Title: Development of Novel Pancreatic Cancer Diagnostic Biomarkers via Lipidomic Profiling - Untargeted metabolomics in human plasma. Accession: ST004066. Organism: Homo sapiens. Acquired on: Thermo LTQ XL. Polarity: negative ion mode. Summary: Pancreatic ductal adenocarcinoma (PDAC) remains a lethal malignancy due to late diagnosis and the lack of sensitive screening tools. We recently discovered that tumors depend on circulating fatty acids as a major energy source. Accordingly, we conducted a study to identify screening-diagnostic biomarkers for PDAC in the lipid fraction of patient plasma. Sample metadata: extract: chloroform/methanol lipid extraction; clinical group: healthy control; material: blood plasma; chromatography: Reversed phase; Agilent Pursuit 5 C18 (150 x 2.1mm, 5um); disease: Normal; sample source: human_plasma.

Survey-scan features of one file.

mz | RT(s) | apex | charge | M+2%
201.1 | 286 | 7.0e4 | - | -
301.2 | 287 | 3.9e5 | 1 | -
313.3 | 287 | 2.7e5 | - | -
271.2 | 288 | 1.1e6 | 1 | -
311.3 | 290 | 6.8e4 | - | -
353.3 | 290 | 5.8e4 | - | -
465.3 | 290 | 9.8e4 | - | -
436.3 | 291 | 1.1e5 | - | -
325.3 | 293 | 7.9e4 | - | -
215.2 | 293 | 5.0e4 | - | -
181.0 | 296 | 7.0e4 | - | -
735.6 | 296 | 6.0e4 | - | -
479.4 | 297 | 1.6e5 | - | -
659.5 | 297 | 1.2e5 | - | -
509.3 | 298 | 1.1e5 | - | -
327.2 | 299 | 2.5e6 | 1 | -
363.2 | 299 | 1.6e6 | 1 | -
365.2 | 299 | 5.0e5 | 1 | -
395.2 | 299 | 1.6e5 | - | -
283.2 | 299 | 1.6e5 | - | -
303.2 | 303 | 3.5e5 | - | -
339.3 | 303 | 1.3e5 | - | -
465.3 | 304 | 3.6e6 | 1 | 5
493.4 | 304 | 1.3e5 | - | -
349.3 | 305 | 1.2e6 | 1 | -
351.3 | 305 | 3.9e5 | - | -
391.3 | 305 | 2.1e5 | - | -
359.3 | 305 | 2.4e5 | - | -
279.2 | 307 | 5.3e5 | - | -
299.3 | 307 | 3.4e5 | - | -
313.3 | 307 | 3.1e5 | - | -
327.3 | 308 | 3.4e5 | - | -
325.3 | 308 | 1.0e5 | - | -
341.3 | 308 | 3.4e5 | 1 | -
480.3 | 308 | 2.6e5 | - | -
329.2 | 309 | 2.3e5 | - | -
568.4 | 310 | 7.2e5 | 1 | -
257.2 | 310 | 7.4e4 | - | -
173.1 | 312 | 1.1e5 | - | -
187.1 | 312 | 7.6e4 | - | -
201.1 | 312 | 6.7e4 | - | -
243.2 | 312 | 6.4e4 | - | -
229.2 | 313 | 8.0e4 | - | -
329.2 | 316 | 1.1e5 | - | -
479.3 | 316 | 7.8e4 | - | -
187.1 | 316 | 7.5e4 | - | -
299.3 | 318 | 3.3e5 | 1 | -
441.4 | 319 | 1.0e5 | - | -
477.4 | 320 | 6.7e4 | - | -
297.2 | 322 | 1.2e5 | - | -
255.2 | 323 | 5.3e5 | - | -
355.3 | 323 | 4.1e5 | - | -
313.3 | 323 | 2.0e5 | - | -
353.3 | 323 | 1.4e5 | - | -
381.3 | 323 | 1.3e5 | - | -
339.3 | 323 | 1.2e5 | - | -
305.2 | 323 | 1.2e5 | - | -
327.3 | 323 | 5.7e5 | 1 | -
325.3 | 323 | 1.4e5 | - | -
493.3 | 323 | 1.4e5 | - | -
367.3 | 323 | 1.2e5 | - | -
342.3 | 323 | 8.9e4 | - | -
160.8 | 324 | 1.3e5 | - | -
162.8 | 324 | 1.2e5 | - | -
331.3 | 327 | 2.1e5 | - | -
281.2 | 328 | 2.5e6 | 1 | -
113.0 | 328 | 4.9e5 | - | -
341.3 | 328 | 4.6e5 | - | -
327.3 | 328 | 4.6e5 | - | -
369.3 | 328 | 3.6e5 | - | -
425.4 | 328 | 1.7e5 | - | -
507.3 | 328 | 1.3e5 | - | -
397.4 | 329 | 5.5e5 | 1 | -
383.4 | 329 | 2.1e5 | - | -
297.2 | 329 | 2.0e5 | - | -
317.2 | 329 | 1.8e5 | - | -
595.5 | 329 | 1.4e5 | - | -
395.3 | 329 | 9.8e4 | - | -
181.0 | 329 | 1.0e5 | - | -
393.3 | 331 | 2.3e5 | - | -
334.3 | 331 | 1.2e5 | - | -
243.2 | 331 | 5.7e4 | - | -
337.3 | 333 | 8.6e4 | - | -
257.2 | 333 | 5.6e4 | - | -
229.2 | 333 | 5.9e4 | - | -
564.3 | 335 | 3.2e5 | 1 | -
346.2 | 335 | 2.8e5 | 1 | -
173.1 | 335 | 6.6e4 | - | -
103.0 | 336 | 4.8e4 | - | -
377.3 | 337 | 1.4e6 | 1 | -
379.3 | 337 | 4.4e5 | 1 | -
387.3 | 337 | 2.0e5 | - | -
404.3 | 337 | 1.2e5 | - | -
433.3 | 340 | 4.1e4 | - | -
447.4 | 343 | 1.7e5 | - | -
411.4 | 343 | 1.2e5 | - | -
201.1 | 344 | 4.4e4 | - | -
160.8 | 345 | 5.3e4 | - | -
162.8 | 345 | 4.6e4 | - | -
465.3 | 346 | 6.0e4 | - | -
391.3 | 346 | 5.9e4 | - | -
405.3 | 346 | 5.3e4 | - | -
419.3 | 346 | 5.0e4 | - | -
250.1 | 347 | 4.3e4 | - | -
187.1 | 348 | 7.3e4 | - | -
229.2 | 348 | 5.9e4 | - | -
201.1 | 348 | 5.3e4 | - | -
215.2 | 348 | 4.2e4 | - | -
215.1 | 350 | 4.8e4 | - | -
173.1 | 350 | 7.8e4 | - | -
187.1 | 350 | 5.3e4 | - | -
117.0 | 351 | 3.8e4 | - | -
447.4 | 355 | 7.2e4 | - | -
165.0 | 357 | 4.2e4 | - | -
411.4 | 358 | 1.2e5 | - | -
319.2 | 358 | 8.8e4 | - | -
425.4 | 359 | 7.5e4 | - | -
283.3 | 360 | 3.1e5 | - | -
397.4 | 360 | 1.5e5 | - | -
370.3 | 360 | 7.9e4 | - | -
329.3 | 360 | 6.9e4 | - | -
381.3 | 360 | 6.2e4 | - | -
367.3 | 360 | 5.4e4 | - | -
181.0 | 360 | 5.4e4 | - | -
409.4 | 360 | 5.2e4 | - | -
341.3 | 360 | 8.4e4 | - | -
313.3 | 360 | 6.3e4 | - | -
395.4 | 360 | 5.1e4 | - | -
372.3 | 361 | 3.1e5 | 1 | -
369.3 | 361 | 1.6e5 | - | -
374.3 | 361 | 9.8e4 | - | -
353.3 | 361 | 9.8e4 | - | -
309.3 | 362 | 8.3e4 | - | -
271.2 | 362 | 5.8e4 | - | -
257.2 | 363 | 6.3e4 | - | -
173.1 | 364 | 5.3e4 | - | -
229.2 | 365 | 5.8e4 | - | -
243.2 | 365 | 5.5e4 | - | -
187.1 | 366 | 9.4e4 | - | -
215.1 | 366 | 6.0e4 | - | -
201.1 | 366 | 4.8e4 | - | -
243.2 | 368 | 7.2e4 | - | -
391.3 | 368 | 6.5e4 | - | -
229.1 | 368 | 5.3e4 | - | -
165.0 | 368 | 4.4e4 | - | -
405.3 | 369 | 1.2e5 | - | -
344.0 | 369 | 8.1e4 | - | -
433.3 | 369 | 8.0e4 | - | -
419.3 | 369 | 8.0e4 | - | -
139.0 | 369 | 7.2e4 | - | -
447.4 | 369 | 6.3e4 | - | -
461.4 | 369 | 4.9e4 | - | -
885.5 | 374 | 1.0e5 | 1 | -
173.1 | 375 | 6.1e4 | - | -
465.3 | 375 | 4.7e4 | - | -
160.8 | 384 | 3.0e4 | - | -
162.8 | 385 | 3.6e4 | - | -
257.2 | 389 | 4.8e4 | - | -
355.3 | 390 | 5.4e4 | - | -
271.2 | 390 | 4.2e4 | - | -
285.2 | 391 | 4.3e4 | - | -
381.3 | 392 | 8.3e4 | - | -
425.4 | 395 | 3.0e4 | - | -
169.0 | 395 | 2.9e4 | - | -
425.4 | 400 | 3.4e4 | - | -
327.3 | 401 | 3.5e4 | - | -
181.0 | 401 | 3.1e4 | - | -
257.2 | 402 | 5.0e4 | - | -
285.2 | 402 | 4.4e4 | - | -
341.3 | 402 | 3.1e4 | - | -
201.1 | 406 | 5.5e4 | - | -
299.3 | 406 | 4.5e4 | - | -
719.5 | 407 | 1.4e5 | 1 | -
293.2 | 407 | 3.1e4 | - | -
643.6 | 409 | 5.0e4 | - | -
173.1 | 410 | 9.9e4 | - | -
257.2 | 410 | 5.4e4 | - | -
215.2 | 410 | 4.2e4 | - | -
229.2 | 411 | 6.3e4 | - | -
243.2 | 411 | 5.4e4 | - | -
271.2 | 411 | 4.7e4 | - | -
169.0 | 411 | 2.9e4 | - | -
215.2 | 412 | 4.3e4 | - | -
369.3 | 412 | 3.0e4 | - | -
173.1 | 413 | 8.9e4 | - | -
745.5 | 415 | 1.1e5 | 1 | -
215.2 | 419 | 4.4e4 | - | -
355.3 | 419 | 2.2e4 | - | -
285.2 | 421 | 4.2e4 | - | -
215.2 | 427 | 4.2e4 | - | -
229.2 | 427 | 6.1e4 | - | -
181.0 | 427 | 2.2e4 | - | -
173.1 | 431 | 1.1e5 | - | -
187.1 | 431 | 6.7e4 | - | -
201.1 | 431 | 6.3e4 | - | -
257.2 | 431 | 4.8e4 | - | -
215.2 | 431 | 4.4e4 | - | -
145.1 | 431 | 3.7e4 | - | -
733.5 | 431 | 3.4e4 | - | -
131.1 | 432 | 2.1e4 | - | -
159.1 | 433 | 4.0e4 | - | -
824.5 | 439 | 1.3e5 | 1 | 13
250.1 | 439 | 1.2e5 | 1 | -
138.0 | 445 | 2.9e4 | - | -
293.2 | 445 | 1.3e4 | - | -
800.5 | 448 | 2.4e4 | - | -
239.1 | 448 | 1.6e4 | - | -
737.5 | 452 | 1.1e4 | - | -
747.6 | 453 | 2.5e5 | 1 | 10
395.4 | 455 | 1.0e4 | - | -
367.4 | 455 | 9.0e3 | - | -
115.9 | 456 | 1.1e4 | - | -
233.2 | 459 | 8.2e3 | - | -
850.6 | 460 | 7.7e4 | 1 | 15
187.1 | 461 | 1.4e4 | - | -
773.6 | 463 | 1.1e4 | - | -
776.5 | 466 | 3.1e4 | 1 | -
344.0 | 466 | 8.6e3 | - | -
826.6 | 469 | 1.2e5 | 1 | 14
582.5 | 469 | 2.0e4 | - | -
187.1 | 472 | 1.6e4 | - | -
852.6 | 476 | 1.0e4 | - | -
749.6 | 476 | 9.0e3 | - | -
802.6 | 478 | 1.5e5 | 1 | 14
746.5 | 488 | 1.9e4 | - | -
187.1 | 490 | 3.1e4 | - | -
313.3 | 490 | 1.4e4 | - | -
138.0 | 492 | 1.6e4 | - | -
852.6 | 497 | 3.5e4 | 1 | -
828.6 | 500 | 4.9e4 | 1 | -
187.1 | 504 | 2.8e4 | - | -
285.2 | 504 | 2.5e4 | - | -
215.1 | 504 | 2.4e4 | - | -
722.5 | 505 | 5.7e4 | 1 | -
243.2 | 505 | 3.2e4 | - | -
213.0 | 505 | 2.6e4 | - | -
257.2 | 505 | 2.3e4 | - | -
344.0 | 505 | 5.4e4 | - | -
271.2 | 505 | 2.5e4 | - | -
299.3 | 506 | 4.0e4 | - | -
367.4 | 506 | 2.4e4 | - | -
748.5 | 507 | 3.8e5 | 1 | 11
395.4 | 507 | 5.6e4 | - | -
409.4 | 507 | 4.5e4 | - | -
423.4 | 508 | 4.2e4 | - | -
313.3 | 508 | 3.3e4 | - | -
341.3 | 508 | 3.0e4 | - | -
113.0 | 508 | 6.3e5 | - | -
698.5 | 511 | 1.2e5 | 1 | -
437.4 | 511 | 3.2e4 | - | -
724.5 | 512 | 1.1e5 | 1 | -
381.4 | 512 | 8.1e4 | - | -
271.2 | 512 | 3.3e4 | - | -
257.2 | 512 | 3.3e4 | - | -
451.5 | 512 | 2.5e4 | - | -
327.3 | 513 | 3.0e4 | - | -
355.3 | 513 | 2.8e4 | - | -
285.2 | 514 | 3.3e4 | - | -
243.2 | 514 | 3.2e4 | - | -
775.6 | 518 | 4.9e4 | 1 | -
778.6 | 521 | 1.9e4 | - | -
878.6 | 521 | 2.3e4 | 1 | -
115.9 | 525 | 9.2e3 | - | -
146.7 | 525 | 8.3e3 | - | -
748.5 | 526 | 7.7e3 | - | -
804.6 | 528 | 1.2e5 | 1 | 13
250.1 | 539 | 1.1e5 | 1 | -
854.6 | 540 | 5.7e4 | 1 | -
327.3 | 543 | 1.1e4 | - | -
131.1 | 543 | 1.0e4 | - | -
830.6 | 552 | 9.2e4 | 1 | 13
239.1 | 561 | 1.5e4 | - | -
243.2 | 563 | 3.3e4 | - | -
173.1 | 565 | 7.6e4 | - | -
215.2 | 565 | 3.3e4 | - | -
201.1 | 566 | 4.0e4 | - | -
243.2 | 566 | 3.4e4 | - | -
173.1 | 570 | 7.4e4 | - | -
750.5 | 572 | 2.8e4 | - | -
856.6 | 579 | 3.3e4 | 1 | -
173.1 | 583 | 8.4e4 | - | -
239.1 | 583 | 1.6e4 | - | -
215.2 | 586 | 3.7e4 | - | -
201.1 | 589 | 4.9e4 | - | -
173.1 | 590 | 9.9e4 | - | -
355.3 | 590 | 1.9e4 | - | -
243.2 | 592 | 4.1e4 | - | -
181.0 | 592 | 2.6e4 | - | -
103.0 | 592 | 2.0e4 | - | -
131.1 | 595 | 2.2e4 | - | -
201.1 | 595 | 5.5e4 | - | -
243.2 | 595 | 4.1e4 | - | -
145.1 | 595 | 4.0e4 | - | -
293.2 | 595 | 2.1e4 | - | -
327.3 | 595 | 2.1e4 | - | -
803.6 | 604 | 3.7e4 | 1 | -
830.6 | 604 | 1.5e4 | - | -
829.6 | 606 | 3.2e4 | - | -
832.6 | 614 | 5.0e4 | 1 | -
239.1 | 615 | 1.6e4 | - | -
251.1 | 615 | 1.5e4 | - | -
855.7 | 623 | 3.3e4 | 1 | -
243.2 | 633 | 3.6e4 | - | -
201.1 | 638 | 6.6e4 | - | -
187.1 | 639 | 7.5e4 | - | -
243.2 | 639 | 5.0e4 | - | -
215.2 | 639 | 4.5e4 | - | -
159.1 | 639 | 3.9e4 | - | -
293.2 | 639 | 2.8e4 | - | -
138.0 | 639 | 2.6e4 | - | -
131.1 | 639 | 2.2e4 | - | -
299.3 | 645 | 3.3e4 | - | -
327.3 | 645 | 2.6e4 | - | -
201.1 | 647 | 5.7e4 | - | -
173.1 | 647 | 1.1e5 | - | -
341.3 | 647 | 2.4e4 | - | -
201.1 | 653 | 4.9e4 | - | -
201.1 | 657 | 5.3e4 | - | -
201.1 | 670 | 5.5e4 | - | -
257.2 | 670 | 5.0e4 | - | -
271.2 | 670 | 4.2e4 | - | -
215.2 | 670 | 4.2e4 | - | -
285.2 | 670 | 3.8e4 | - | -
187.1 | 670 | 3.5e4 | - | -
313.3 | 670 | 3.5e4 | - | -
344.0 | 670 | 2.8e4 | - | -
215.2 | 674 | 4.1e4 | - | -
243.2 | 675 | 4.7e4 | - | -
201.1 | 682 | 5.2e4 | - | -
159.0 | 685 | 3.3e4 | - | -
243.2 | 687 | 4.9e4 | - | -
215.2 | 687 | 4.0e4 | - | -
103.0 | 687 | 3.8e4 | - | -
139.0 | 687 | 2.3e4 | - | -
113.0 | 693 | 2.2e5 | - | -
181.0 | 693 | 4.6e4 | - | -
249.0 | 693 | 3.0e4 | - | -
201.1 | 695 | 5.3e4 | - | -
229.2 | 696 | 5.8e4 | - | -
175.0 | 696 | 2.8e4 | - | -
215.2 | 699 | 3.9e4 | - | -
243.2 | 699 | 3.9e4 | - | -
201.1 | 700 | 5.1e4 | - | -
857.7 | 709 | 7.1e4 | 1 | 16
831.7 | 709 | 3.3e4 | 1 | -
239.1 | 711 | 1.3e4 | - | -
187.1 | 728 | 5.4e4 | - | -
201.1 | 728 | 5.2e4 | - | -
243.2 | 728 | 4.2e4 | - | -
215.2 | 728 | 4.0e4 | - | -
293.2 | 728 | 2.1e4 | - | -
341.3 | 728 | 1.8e4 | - | -
327.3 | 732 | 2.2e4 | - | -
692.6 | 743 | 5.9e4 | 1 | -
666.6 | 743 | 3.3e4 | - | -
656.6 | 743 | 2.7e4 | - | -
683.6 | 745 | 2.9e4 | - | -
682.6 | 748 | 4.8e4 | - | -
243.2 | 753 | 4.0e4 | - | -
187.1 | 755 | 3.4e4 | - | -
327.3 | 755 | 2.6e4 | - | -
201.1 | 759 | 4.6e4 | - | -
139.0 | 767 | 2.3e4 | - | -
201.1 | 768 | 4.7e4 | - | -
243.2 | 768 | 4.4e4 | - | -
682.6 | 768 | 2.3e4 | - | -
130.0 | 768 | 2.3e4 | - | -
201.1 | 775 | 4.7e4 | - | -
215.2 | 775 | 3.7e4 | - | -
201.1 | 781 | 4.6e4 | - | -
243.2 | 782 | 4.4e4 | - | -
201.1 | 793 | 3.9e4 | - | -
344.0 | 796 | 2.3e4 | - | -
201.1 | 797 | 4.4e4 | - | -
243.2 | 804 | 4.1e4 | - | -
243.2 | 814 | 3.6e4 | - | -
670.6 | 814 | 3.2e4 | - | -
105.0 | 822 | 1.9e4 | - | -
130.0 | 838 | 4.1e4 | - | -
105.0 | 838 | 2.0e4 | - | -
249.0 | 843 | 4.8e4 | - | -
139.0 | 843 | 2.7e4 | - | -
344.0 | 843 | 2.2e4 | - | -
243.2 | 846 | 4.2e4 | - | -
201.1 | 849 | 4.5e4 | - | -
215.2 | 854 | 4.0e4 | - | -
215.2 | 858 | 3.7e4 | - | -
229.2 | 860 | 5.5e4 | - | -
243.2 | 860 | 4.7e4 | - | -
859.7 | 860 | 2.7e4 | - | -
293.2 | 860 | 2.6e4 | - | -
201.1 | 864 | 4.7e4 | - | -
257.2 | 864 | 4.6e4 | - | -
201.1 | 870 | 4.4e4 | - | -
201.1 | 883 | 4.5e4 | - | -
243.2 | 883 | 3.9e4 | - | -
213.0 | 883 | 2.5e4 | - | -
684.6 | 896 | 8.1e4 | 1 | 27
694.6 | 896 | 5.1e4 | 1 | -
711.6 | 896 | 1.9e4 | - | -
